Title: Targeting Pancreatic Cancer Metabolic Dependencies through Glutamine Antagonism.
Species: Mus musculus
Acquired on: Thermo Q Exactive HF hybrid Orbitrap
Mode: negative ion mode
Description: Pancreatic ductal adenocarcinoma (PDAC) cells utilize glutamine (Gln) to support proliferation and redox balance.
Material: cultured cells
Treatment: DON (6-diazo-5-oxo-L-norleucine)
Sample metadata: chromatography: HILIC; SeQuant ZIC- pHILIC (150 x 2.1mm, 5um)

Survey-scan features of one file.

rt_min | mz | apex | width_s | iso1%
0.12 | 78.003 | 1.7e5 | 7 | -
0.12 | 185.118 | 1.7e5 | 4 | -
0.12 | 295.227 | 1.6e5 | 5 | -
0.12 | 110.023 | 1.5e5 | 7 | -
0.12 | 121.874 | 1.5e5 | 7 | -
0.12 | 173.117 | 1.5e5 | 5 | -
0.12 | 113.023 | 1.5e5 | 5 | -
0.12 | 137.023 | 1.5e5 | 7 | -
0.12 | 146.023 | 1.5e5 | 6 | -
0.12 | 108.044 | 1.4e5 | 5 | -
0.12 | 199.133 | 1.4e5 | 5 | -
0.12 | 86.024 | 1.4e5 | 5 | -
0.12 | 164.070 | 1.4e5 | 14 | -
0.12 | 137.034 | 1.3e5 | 7 | -
0.12 | 110.035 | 1.3e5 | 10 | -
0.12 | 225.185 | 1.3e5 | 4 | -
0.12 | 99.007 | 1.3e5 | 4 | -
0.12 | 145.085 | 1.3e5 | 5 | -
0.12 | 125.899 | 1.3e5 | 11 | -
0.12 | 120.068 | 1.3e5 | 15 | -
0.12 | 159.101 | 1.2e5 | 9 | -
0.12 | 187.133 | 1.2e5 | 5 | -
0.12 | 213.185 | 1.2e5 | 7 | -
0.12 | 100.039 | 1.1e5 | 5 | -
0.12 | 153.065 | 1.1e5 | 7 | -
0.12 | 97.028 | 1.1e5 | 8 | -
0.12 | 139.050 | 1.1e5 | 10 | -
0.12 | 116.034 | 1.1e5 | 7 | -
0.12 | 151.038 | 1.1e5 | 12 | -
0.12 | 78.026 | 1.1e5 | 5 | -
0.12 | 154.087 | 1.1e5 | 9 | -
0.12 | 83.013 | 1.0e5 | 6 | -
0.12 | 165.018 | 1.0e5 | 7 | -
0.12 | 77.991 | 1.0e5 | 5 | -
0.12 | 109.028 | 9.9e4 | 4 | -
0.12 | 102.018 | 9.9e4 | 7 | -
0.12 | 271.227 | 9.8e4 | 5 | -
0.12 | 159.102 | 9.5e4 | 7 | -
0.12 | 307.263 | 9.4e4 | 7 | -
0.12 | 140.070 | 9.2e4 | 10 | -
0.12 | 126.055 | 9.2e4 | 7 | -
0.12 | 96.008 | 9.0e4 | 12 | -
0.12 | 155.081 | 9.0e4 | 4 | -
0.12 | 192.101 | 8.8e4 | 11 | -
0.12 | 113.034 | 8.7e4 | 7 | -
0.12 | 130.049 | 8.7e4 | 10 | -
0.12 | 78.037 | 8.6e4 | 7 | -
0.12 | 143.034 | 8.6e4 | 5 | -
0.12 | 151.051 | 8.5e4 | 5 | -
0.12 | 213.148 | 8.4e4 | 5 | -
0.12 | 99.044 | 8.3e4 | 5 | -
0.12 | 187.097 | 8.2e4 | 7 | -
0.12 | 299.259 | 8.0e4 | 5 | -
0.12 | 127.039 | 7.9e4 | 5 | -
0.12 | 150.055 | 7.9e4 | 6 | -
0.12 | 141.065 | 7.8e4 | 4 | -
0.12 | 96.959 | 7.7e4 | 8 | -
0.12 | 98.965 | 7.7e4 | 7 | -
0.12 | 155.070 | 7.7e4 | 9 | -
0.12 | 150.055 | 7.7e4 | 6 | -
0.12 | 78.025 | 7.6e4 | 5 | -
0.12 | 169.087 | 7.5e4 | 10 | -
0.12 | 209.118 | 7.4e4 | 7 | -
0.12 | 241.180 | 7.4e4 | 7 | -
0.12 | 114.018 | 7.2e4 | 7 | -
0.12 | 295.263 | 7.1e4 | 7 | -
0.12 | 145.086 | 7.1e4 | 8 | -
0.12 | 114.019 | 7.0e4 | 10 | -
0.12 | 185.153 | 6.9e4 | 11 | -
0.12 | 285.269 | 6.8e4 | 7 | -
0.12 | 152.071 | 6.7e4 | 11 | -
0.12 | 144.066 | 6.6e4 | 12 | -
0.12 | 197.117 | 6.5e4 | 11 | -
0.12 | 156.065 | 6.5e4 | 6 | -
0.12 | 231.005 | 6.5e4 | 9 | -
0.12 | 172.097 | 6.5e4 | 5 | -
0.12 | 257.175 | 6.3e4 | 7 | -
0.12 | 78.006 | 6.3e4 | 6 | -
0.12 | 163.039 | 6.2e4 | 5 | -
0.12 | 117.018 | 6.2e4 | 11 | -
0.12 | 141.055 | 6.2e4 | 11 | -
0.12 | 140.034 | 6.0e4 | 7 | -
0.12 | 249.149 | 6.0e4 | 6 | -
0.12 | 251.201 | 5.9e4 | 5 | -
0.12 | 180.989 | 5.8e4 | 6 | -
0.12 | 277.143 | 5.8e4 | 7 | -
0.12 | 78.014 | 5.8e4 | 7 | -
0.12 | 130.058 | 5.7e4 | 10 | -
0.12 | 113.060 | 5.7e4 | 8 | -
0.12 | 124.051 | 5.6e4 | 5 | -
0.12 | 141.018 | 5.5e4 | 8 | -
0.12 | 248.973 | 5.5e4 | 9 | -
0.12 | 101.041 | 5.4e4 | 10 | -
0.12 | 154.057 | 5.4e4 | 7 | -
0.12 | 184.061 | 5.4e4 | 7 | -
0.12 | 78.002 | 5.3e4 | 4 | -
0.12 | 180.065 | 5.2e4 | 10 | -
0.12 | 105.018 | 5.1e4 | 7 | -
0.12 | 267.195 | 5.1e4 | 4 | -
0.12 | 327.232 | 5.0e4 | 10 | -
0.12 | 193.070 | 5.0e4 | 7 | -
0.12 | 171.076 | 5.0e4 | 12 | -
0.12 | 141.091 | 5.0e4 | 13 | -
0.12 | 242.175 | 5.0e4 | 10 | -
0.12 | 153.030 | 5.0e4 | 7 | -
0.12 | 337.310 | 4.9e4 | 7 | -
0.12 | 78.004 | 4.9e4 | 10 | -
0.12 | 78.023 | 4.9e4 | 5 | -
0.12 | 101.078 | 4.9e4 | 10 | -
0.12 | 139.039 | 4.9e4 | 12 | -
0.12 | 152.034 | 4.8e4 | 7 | -
0.12 | 152.045 | 4.8e4 | 7 | -
0.12 | 169.123 | 4.8e4 | 9 | -
0.12 | 172.105 | 4.7e4 | 12 | -
0.12 | 158.081 | 4.7e4 | 10 | -
0.12 | 78.030 | 4.6e4 | 7 | -
0.12 | 154.049 | 4.5e4 | 14 | -
0.12 | 186.113 | 4.5e4 | 9 | -
0.12 | 78.034 | 4.2e4 | 11 | -
0.12 | 148.039 | 4.1e4 | 10 | -
0.12 | 215.165 | 4.0e4 | 10 | -
0.12 | 78.002 | 3.9e4 | 10 | -
0.12 | 168.066 | 3.9e4 | 7 | -
0.12 | 78.036 | 3.6e4 | 7 | -
0.12 | 487.411 | 3.6e4 | 7 | -
0.12 | 78.032 | 3.5e4 | 14 | -
0.12 | 487.768 | 3.5e4 | 10 | -
0.12 | 311.222 | 3.5e4 | 10 | -
0.12 | 216.706 | 3.3e4 | 11 | -
0.12 | 77.992 | 3.2e4 | 12 | -
0.12 | 208.097 | 3.2e4 | 10 | -
0.12 | 153.054 | 3.1e4 | 8 | -
0.12 | 77.980 | 3.0e4 | 11 | -
0.12 | 77.969 | 3.0e4 | 12 | -
0.15 | 150.001 | 1.7e5 | 8 | -
0.15 | 121.901 | 1.6e5 | 10 | -
0.15 | 169.098 | 1.5e5 | 8 | -
0.15 | 95.979 | 1.4e5 | 6 | -
0.15 | 126.029 | 1.2e5 | 5 | -
0.15 | 78.017 | 9.8e4 | 11 | -
0.15 | 116.899 | 9.8e4 | 7 | -
0.15 | 80.011 | 8.1e4 | 4 | -
0.15 | 330.999 | 7.4e4 | 8 | -
0.15 | 78.029 | 6.7e4 | 7 | -
0.15 | 136.039 | 6.7e4 | 12 | -
0.15 | 171.019 | 6.7e4 | 11 | -
0.15 | 188.938 | 6.4e4 | 7 | -
0.15 | 123.055 | 6.3e4 | 13 | -
0.15 | 78.027 | 6.1e4 | 8 | -
0.15 | 78.028 | 6.0e4 | 7 | -
0.15 | 163.061 | 5.9e4 | 8 | -
0.15 | 312.011 | 5.6e4 | 6 | -
0.15 | 168.049 | 5.2e4 | 5 | -
0.15 | 110.071 | 5.1e4 | 6 | -
0.15 | 154.050 | 4.9e4 | 11 | -
0.15 | 138.018 | 4.7e4 | 9 | -
0.15 | 152.070 | 4.7e4 | 11 | -
0.15 | 167.070 | 4.2e4 | 6 | -
0.15 | 168.102 | 4.1e4 | 8 | -
0.15 | 140.071 | 4.1e4 | 14 | -
0.15 | 98.966 | 4.0e4 | 12 | -
0.15 | 108.044 | 3.8e4 | 15 | -
0.15 | 78.015 | 3.7e4 | 12 | -
0.15 | 135.029 | 3.7e4 | 11 | -
0.15 | 78.019 | 3.6e4 | 6 | -
0.15 | 272.018 | 3.5e4 | 124 | -
0.15 | 118.050 | 3.4e4 | 11 | -
0.15 | 147.018 | 3.4e4 | 8 | -
0.15 | 182.045 | 3.3e4 | 12 | -
0.15 | 164.034 | 3.1e4 | 11 | -
0.15 | 155.071 | 2.8e4 | 13 | -
0.15 | 207.102 | 2.7e4 | 7 | -
0.17 | 121.899 | 1.2e5 | 7 | -
0.17 | 161.045 | 1.1e5 | 8 | -
0.17 | 121.921 | 1.1e5 | 8 | -
0.17 | 78.026 | 9.9e4 | 10 | -
0.17 | 235.169 | 9.6e4 | 21 | -
0.17 | 78.003 | 9.3e4 | 9 | -
0.17 | 255.161 | 8.9e4 | 11 | -
0.17 | 78.015 | 7.9e4 | 11 | -
0.17 | 205.159 | 6.8e4 | 12 | -
0.17 | 192.103 | 6.7e4 | 6 | -
0.17 | 281.334 | 6.6e4 | 10 | -
0.17 | 151.039 | 5.8e4 | 12 | -
0.17 | 223.027 | 5.7e4 | 12 | -
0.17 | 212.834 | 5.4e4 | 11 | -
0.17 | 487.592 | 5.2e4 | 10 | -
0.17 | 78.037 | 3.3e4 | 15 | -
0.17 | 155.106 | 3.1e4 | 11 | -
0.17 | 113.024 | 3.1e4 | 10 | -
0.17 | 130.113 | 2.9e4 | 12 | -
0.17 | 172.141 | 2.7e4 | 12 | -
0.17 | 297.046 | 2.7e4 | 7 | -
0.17 | 131.089 | 2.7e4 | 9 | -
0.20 | 167.056 | 6.0e4 | 11 | -
0.20 | 146.024 | 4.3e4 | 17 | -
0.20 | 134.864 | 3.4e4 | 15 | -
0.24 | 220.146 | 4.2e4 | 25 | -
0.26 | 121.920 | 4.7e4 | 13 | -
0.26 | 121.897 | 4.3e4 | 17 | -
0.26 | 256.085 | 3.8e4 | 13 | -
0.28 | 145.050 | 1.1e5 | 5 | -
0.28 | 82.029 | 7.1e4 | 7 | -
0.28 | 134.035 | 5.2e4 | 5 | -
0.28 | 121.898 | 5.2e4 | 9 | -
0.28 | 106.020 | 5.0e4 | 5 | -
0.30 | 127.983 | 5.6e4 | 21 | -
0.30 | 157.087 | 3.4e4 | 8 | -
0.33 | 166.093 | 6.6e4 | 9 | -
0.33 | 166.015 | 6.0e4 | 7 | -
0.33 | 125.899 | 5.8e4 | 8 | -
0.35 | 121.922 | 2.8e4 | 7 | -
0.37 | 147.066 | 2.9e4 | 24 | -
0.39 | 166.014 | 6.7e4 | 7 | -
0.39 | 106.020 | 4.7e4 | 9 | -
0.39 | 142.025 | 3.5e4 | 7 | -
0.42 | 139.006 | 6.7e4 | 25 | -
0.42 | 118.040 | 3.3e4 | 18 | -
0.46 | 163.061 | 4.2e4 | 16 | -
0.50 | 166.092 | 7.4e4 | 13 | -
0.53 | 121.899 | 3.4e4 | 9 | -
0.53 | 121.921 | 2.9e4 | 9 | -
0.55 | 131.035 | 4.5e4 | 9 | -
0.59 | 168.049 | 7.8e4 | 39 | -
0.59 | 121.919 | 2.9e4 | 11 | -
0.62 | 166.015 | 7.6e4 | 31 | -
0.62 | 91.038 | 3.1e4 | 27 | -
0.62 | 255.160 | 3.1e4 | 32 | -
0.62 | 94.997 | 3.0e4 | 9 | -
0.64 | 171.138 | 3.4e4 | 38 | -
0.64 | 78.002 | 2.7e4 | 8 | -
0.68 | 148.051 | 3.2e4 | 24 | -
0.68 | 121.876 | 2.8e4 | 12 | -
0.73 | 154.946 | 7.7e4 | 31 | -
0.73 | 89.041 | 3.5e4 | 17 | -
0.75 | 121.051 | 1.1e5 | 23 | -
0.75 | 125.899 | 8.1e4 | 24 | -
0.75 | 121.899 | 3.2e4 | 9 | -
0.79 | 133.051 | 7.1e4 | 9 | -
0.82 | 131.035 | 1.2e5 | 7 | -
0.82 | 120.055 | 1.1e5 | 8 | -
0.82 | 82.040 | 1.0e5 | 7 | -
0.82 | 163.061 | 9.6e4 | 8 | -
0.82 | 171.066 | 8.8e4 | 8 | -
0.82 | 105.045 | 7.8e4 | 5 | -
0.82 | 118.040 | 7.0e4 | 9 | -
0.82 | 81.045 | 6.7e4 | 7 | -
0.82 | 136.050 | 5.8e4 | 7 | -
0.82 | 148.050 | 5.8e4 | 11 | -
0.82 | 186.078 | 4.9e4 | 12 | -
0.82 | 130.040 | 4.6e4 | 7 | -
0.82 | 150.067 | 3.8e4 | 19 | -
0.82 | 90.008 | 3.7e4 | 5 | -
0.82 | 147.067 | 3.6e4 | 7 | -
0.82 | 122.035 | 3.5e4 | 7 | -
0.82 | 96.055 | 3.0e4 | 5 | -
0.82 | 175.061 | 3.0e4 | 8 | -
0.82 | 121.922 | 2.9e4 | 11 | -
0.82 | 159.067 | 2.8e4 | 11 | -
0.82 | 172.062 | 2.7e4 | 9 | -
0.82 | 177.077 | 2.6e4 | 7 | -
0.84 | 179.055 | 5.5e4 | 39 | -
0.84 | 121.900 | 3.3e4 | 19 | -
0.84 | 78.005 | 2.7e4 | 8 | -
0.86 | 128.036 | 3.5e4 | 5 | -
0.88 | 139.006 | 9.8e4 | 24 | -
0.91 | 120.995 | 7.1e4 | 41 | -
0.95 | 107.035 | 1.5e5 | 5 | -
0.95 | 127.983 | 4.1e4 | 17 | -
0.97 | 134.864 | 4.5e4 | 27 | -
0.97 | 91.005 | 4.3e4 | 11 | -
0.97 | 94.963 | 4.3e4 | 8 | -
1.00 | 139.006 | 9.5e4 | 7 | -
1.00 | 114.900 | 3.1e4 | 45 | -
1.04 | 224.803 | 3.9e4 | 87 | -
1.06 | 93.017 | 3.3e4 | 8 | -
1.11 | 180.033 | 2.8e4 | 38 | -
1.15 | 139.006 | 9.5e4 | 9 | -
1.15 | 89.041 | 3.9e4 | 15 | -
1.18 | 166.093 | 7.0e4 | 11 | -
1.18 | 215.837 | 6.2e4 | 84 | -
1.22 | 94.997 | 3.1e4 | 11 | -
1.24 | 93.017 | 3.0e4 | 8 | -
1.36 | 149.046 | 2.9e4 | 18 | -
1.40 | 162.959 | 2.9e4 | 48 | -
1.45 | 127.983 | 6.5e4 | 31 | -
1.47 | 194.868 | 1.8e5 | 81 | -
1.47 | 170.020 | 1.6e5 | 79 | -
1.47 | 166.014 | 8.1e4 | 32 | -
1.47 | 94.963 | 4.5e4 | 22 | -
1.47 | 134.864 | 3.7e4 | 41 | -
1.50 | 121.896 | 2.8e4 | 6 | -
1.52 | 127.983 | 6.5e4 | 14 | -
1.55 | 107.035 | 1.8e5 | 6 | -
1.55 | 143.107 | 3.7e4 | 15 | -
1.55 | 93.018 | 3.1e4 | 17 | -
1.57 | 127.982 | 6.5e4 | 16 | -
1.57 | 180.033 | 2.7e4 | 31 | -
1.59 | 139.006 | 1.2e5 | 37 | -
1.59 | 225.908 | 3.5e4 | 80 | -
1.59 | 82.953 | 2.7e4 | 81 | -
1.61 | 125.899 | 1.6e5 | 52 | -
1.66 | 79.956 | 2.8e4 | 24 | -
1.68 | 162.959 | 3.1e4 | 46 | -
1.70 | 196.866 | 1.5e5 | 81 | -
1.70 | 166.092 | 8.3e4 | 15 | -
1.70 | 212.834 | 6.1e4 | 80 | -
1.70 | 179.055 | 2.9e4 | 16 | -
1.75 | 93.018 | 3.2e4 | 24 | -
1.75 | 207.829 | 2.8e4 | 87 | -
1.77 | 128.036 | 5.7e4 | 27 | -
1.77 | 91.037 | 3.5e4 | 23 | -
1.79 | 94.996 | 4.6e4 | 24 | -
1.82 | 94.963 | 4.0e4 | 23 | -
1.82 | 279.009 | 3.9e4 | 62 | -
1.88 | 107.035 | 1.3e5 | 7 | -
1.88 | 317.053 | 2.7e4 | 73 | -
1.93 | 206.046 | 1.2e5 | 72 | -
1.93 | 318.948 | 2.7e4 | 85 | -
1.95 | 214.832 | 6.6e4 | 83 | -
1.95 | 339.097 | 2.8e4 | 85 | -
1.97 | 205.832 | 9.1e4 | 80 | -
1.99 | 166.015 | 8.3e4 | 12 | -
1.99 | 203.834 | 8.1e4 | 80 | -
1.99 | 94.962 | 4.6e4 | 21 | -
2.02 | 167.057 | 1.4e5 | 81 | 4
2.02 | 154.946 | 1.2e5 | 57 | -
2.02 | 127.983 | 6.7e4 | 13 | -
2.02 | 91.005 | 4.1e4 | 31 | -
2.02 | 329.287 | 4.0e4 | 127 | -
2.04 | 169.097 | 1.7e5 | 123 | -
2.04 | 168.049 | 1.2e5 | 81 | -
2.04 | 166.092 | 8.4e4 | 18 | -
2.04 | 166.016 | 3.5e4 | 5 | -
2.04 | 162.959 | 3.0e4 | 13 | -
2.06 | 107.035 | 1.3e5 | 15 | -
2.06 | 128.035 | 6.1e4 | 89 | -
2.06 | 129.012 | 4.2e4 | 79 | -
2.06 | 377.141 | 4.2e4 | 118 | -
2.06 | 355.097 | 3.5e4 | 118 | -
2.08 | 127.982 | 5.9e4 | 12 | -
2.10 | 166.014 | 7.5e4 | 11 | -
2.10 | 93.018 | 3.1e4 | 11 | -
2.13 | 134.864 | 7.7e4 | 11 | -
2.15 | 132.867 | 1.3e5 | 9 | -
2.15 | 134.864 | 7.0e4 | 8 | -
2.17 | 127.896 | 4.8e4 | 9 | -
2.23 | 465.485 | 3.5e4 | 10 | -
2.26 | 771.515 | 1.8e5 | 15 | 42
2.26 | 833.516 | 1.7e5 | 21 | 54
2.26 | 835.531 | 1.6e5 | 24 | 55
2.26 | 379.752 | 1.5e5 | 15 | 44
2.26 | 463.264 | 1.5e5 | 13 | 69
2.26 | 499.378 | 1.4e5 | 13 | 38
2.26 | 392.760 | 1.2e5 | 21 | 43
2.26 | 449.248 | 1.1e5 | 11 | 44
2.26 | 869.551 | 1.1e5 | 17 | 50
2.26 | 799.547 | 1.1e5 | 20 | 57
2.26 | 911.562 | 9.5e4 | 21 | 56
2.26 | 801.563 | 8.3e4 | 21 | 63
2.26 | 758.495 | 7.5e4 | 17 | 34
2.26 | 732.480 | 6.5e4 | 21 | -
2.26 | 462.256 | 6.4e4 | 11 | 61
2.26 | 814.557 | 5.5e4 | 37 | -
2.26 | 810.526 | 5.2e4 | 19 | 61
2.26 | 909.547 | 5.2e4 | 21 | 56
2.26 | 914.581 | 4.8e4 | 30 | -
2.26 | 847.566 | 4.7e4 | 24 | 55
2.26 | 875.562 | 4.5e4 | 32 | -
2.26 | 812.542 | 4.5e4 | 26 | 48
2.26 | 873.581 | 4.5e4 | 32 | 63
2.26 | 872.571 | 4.1e4 | 19 | -
2.26 | 881.515 | 3.2e4 | 13 | 62
2.26 | 717.469 | 3.2e4 | 11 | -
2.26 | 463.288 | 3.0e4 | 9 | -
2.26 | 481.298 | 2.6e4 | 20 | -
2.29 | 719.485 | 9.7e4 | 17 | -
2.29 | 797.531 | 8.3e4 | 17 | 42
2.29 | 873.546 | 6.6e4 | 30 | 55
2.29 | 793.501 | 5.7e4 | 12 | 45
2.29 | 795.516 | 4.2e4 | 13 | 48
2.29 | 393.373 | 4.1e4 | 23 | -
2.29 | 791.484 | 3.9e4 | 12 | -
2.29 | 871.532 | 3.7e4 | 18 | 65
2.29 | 759.517 | 3.3e4 | 13 | -
2.29 | 807.500 | 3.1e4 | 15 | -
2.29 | 769.499 | 2.9e4 | 12 | -
2.32 | 479.283 | 7.7e4 | 20 | -
2.32 | 473.281 | 7.0e4 | 16 | -
2.32 | 697.289 | 4.6e4 | 10 | -
2.32 | 225.024 | 4.4e4 | 20 | -
2.32 | 713.266 | 3.7e4 | 10 | -
2.32 | 743.485 | 3.7e4 | 17 | -
2.32 | 794.546 | 3.5e4 | 12 | -
2.32 | 729.243 | 3.5e4 | 10 | -
2.32 | 721.500 | 3.3e4 | 23 | -
2.36 | 297.046 | 1.1e5 | 18 | -
2.36 | 121.919 | 1.1e5 | 8 | -
2.36 | 913.577 | 8.3e4 | 24 | -
2.36 | 149.008 | 7.9e4 | 14 | -
